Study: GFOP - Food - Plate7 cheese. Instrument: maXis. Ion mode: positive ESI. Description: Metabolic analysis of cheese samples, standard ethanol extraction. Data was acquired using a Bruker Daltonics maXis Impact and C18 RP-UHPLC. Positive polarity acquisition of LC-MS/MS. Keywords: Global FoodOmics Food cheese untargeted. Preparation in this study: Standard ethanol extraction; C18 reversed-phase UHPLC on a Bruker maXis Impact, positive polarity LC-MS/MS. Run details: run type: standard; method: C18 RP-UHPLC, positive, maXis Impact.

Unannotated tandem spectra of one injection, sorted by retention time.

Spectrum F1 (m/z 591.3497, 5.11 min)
strong (>30%): 278.1903
medium (5-30%): 233.1315 279.1937
weak (<5%): 105.0695 234.1339 280.1960

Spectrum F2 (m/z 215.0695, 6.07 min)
strong (>30%): 184.1125 212.1079
medium (5-30%): 121.0175 184.0878 185.1154 213.1115

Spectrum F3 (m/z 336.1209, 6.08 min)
strong (>30%): 336.1208
medium (5-30%): 268.0963 269.0996 308.0897
weak (<5%): 184.1124 212.1085 213.1105 270.1015 298.0741 299.0780 309.0926 316.0861 317.0894 334.0969

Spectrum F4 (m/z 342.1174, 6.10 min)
strong (>30%): 268.0966 334.0962
medium (5-30%): 212.1069 269.0990 286.1090 298.0749 314.0852 316.0853 319.0984 328.1028 333.1151 335.0953 342.1206
weak (<5%): 280.0681

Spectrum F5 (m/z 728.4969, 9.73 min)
strong (>30%): 728.4951
weak (<5%): 728.8937

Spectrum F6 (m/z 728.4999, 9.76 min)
strong (>30%): 728.4973
weak (<5%): 215.1483

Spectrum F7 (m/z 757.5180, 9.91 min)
strong (>30%): 757.5213
medium (5-30%): 184.0724 563.3732 755.4513
weak (<5%): 389.2516 505.3209

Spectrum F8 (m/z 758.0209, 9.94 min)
strong (>30%): 758.0160
medium (5-30%): 184.0706 447.2963 755.4430 756.5144
weak (<5%): 505.3257 561.3616 617.5548 756.4694

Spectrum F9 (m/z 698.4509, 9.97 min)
strong (>30%): 698.4529
medium (5-30%): 87.0447
weak (<5%): 603.5517

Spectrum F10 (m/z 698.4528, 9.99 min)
strong (>30%): 698.4478
medium (5-30%): 675.4426 675.9427

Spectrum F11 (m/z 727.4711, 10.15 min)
strong (>30%): 727.4710
weak (<5%): 646.9214 704.4581 704.9609 705.4705

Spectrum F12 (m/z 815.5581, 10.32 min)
strong (>30%): 815.5585
weak (<5%): 117.0930 157.1007 175.1342 389.2525 447.2931 505.3358 563.3765 621.4157 679.4636

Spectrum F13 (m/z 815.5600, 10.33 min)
strong (>30%): 815.5601
medium (5-30%): 505.3315
weak (<5%): 115.0759 117.0922 186.1213 233.1701 337.1076 389.2484 447.2930 506.3432 563.3811 621.4128 679.4706 737.5108

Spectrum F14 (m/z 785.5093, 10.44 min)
strong (>30%): 785.5118
medium (5-30%): 184.0709 417.2460 475.2918
weak (<5%): 87.0451

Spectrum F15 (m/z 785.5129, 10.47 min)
strong (>30%): 785.5151
medium (5-30%): 184.0732
weak (<5%): 203.1284 533.3254 591.3669 762.5043 763.0138 765.5005

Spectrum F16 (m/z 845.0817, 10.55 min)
strong (>30%): 845.0825
medium (5-30%): 843.5762
weak (<5%): 117.0919 157.1052 175.1329 186.1245 233.1780 389.2500 447.2932 505.3340 563.3817 621.4316 737.4995 738.5007

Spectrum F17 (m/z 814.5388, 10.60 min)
strong (>30%): 814.5334
weak (<5%): 87.0440 417.2478 475.2889 533.3306 649.4142 791.5394 792.0226

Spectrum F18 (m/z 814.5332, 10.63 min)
strong (>30%): 814.5336
medium (5-30%): 200.1183
weak (<5%): 417.2427 475.2888 476.2985 533.3231 591.3714 649.4235 707.4489 791.5260 792.0262

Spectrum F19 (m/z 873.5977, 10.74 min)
strong (>30%): 873.6010
medium (5-30%): 184.0722 447.2946
weak (<5%): 157.1035 389.2503 505.3305 563.3787 621.4163 679.4561 795.5294

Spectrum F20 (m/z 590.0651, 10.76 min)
strong (>30%): 590.0640
medium (5-30%): 409.2704 563.3870 587.5459 588.5406

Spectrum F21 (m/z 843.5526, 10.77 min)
strong (>30%): 843.5577
weak (<5%): 200.1214 417.2431 475.2846 533.3268 591.3790 649.4175 707.4516 708.4477 765.4888 823.5293 841.0669 841.5837

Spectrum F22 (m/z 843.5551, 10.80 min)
strong (>30%): 843.5541
medium (5-30%): 533.3281 649.4105
weak (<5%): 87.0437 157.1230 200.1256 229.1414 475.2922 591.3745 650.4055 707.4383 765.4946 841.0747 841.5704

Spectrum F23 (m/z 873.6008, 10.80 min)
strong (>30%): 873.6021
weak (<5%): 117.0891 175.1348 184.0715 190.9027 447.2981 505.3370 563.3785 621.4165 679.4526 737.4959

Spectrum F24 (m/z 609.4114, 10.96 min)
strong (>30%): 609.4144
medium (5-30%): 505.3309 563.5618

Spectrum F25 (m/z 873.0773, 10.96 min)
strong (>30%): 873.0775
medium (5-30%): 591.3711 649.4160
weak (<5%): 87.0444 157.1222 190.8989 475.2859 533.3201 534.3280 707.4568 765.4932 823.5537 870.0993 870.6027

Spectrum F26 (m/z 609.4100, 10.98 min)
strong (>30%): 609.4108
medium (5-30%): 282.2756 389.2496 409.2707 505.3320 563.3784
weak (<5%): 447.3001

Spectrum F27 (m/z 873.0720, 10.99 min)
strong (>30%): 873.0770
medium (5-30%): 184.0713 533.3257
weak (<5%): 190.9052 417.2438 475.2880 591.3676 649.4189 707.4439 707.4813 765.4985 870.1006 870.6100

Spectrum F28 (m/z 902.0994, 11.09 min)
strong (>30%): 902.0978
weak (<5%): 87.0432 157.1207 200.1228 203.1293 417.2471 475.2874 476.2913 533.3239 591.3702 707.4570 765.4943 899.1254 899.6248

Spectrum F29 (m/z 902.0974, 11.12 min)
strong (>30%): 902.0981
medium (5-30%): 649.4156
weak (<5%): 87.0435 200.1214 229.1405 417.2545 475.2842 533.3295 591.3670 707.4484 765.4966 823.5297 899.1194 899.6136

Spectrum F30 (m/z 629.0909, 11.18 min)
strong (>30%): 629.0914
weak (<5%): 409.2603 447.2991 467.3138 622.4153
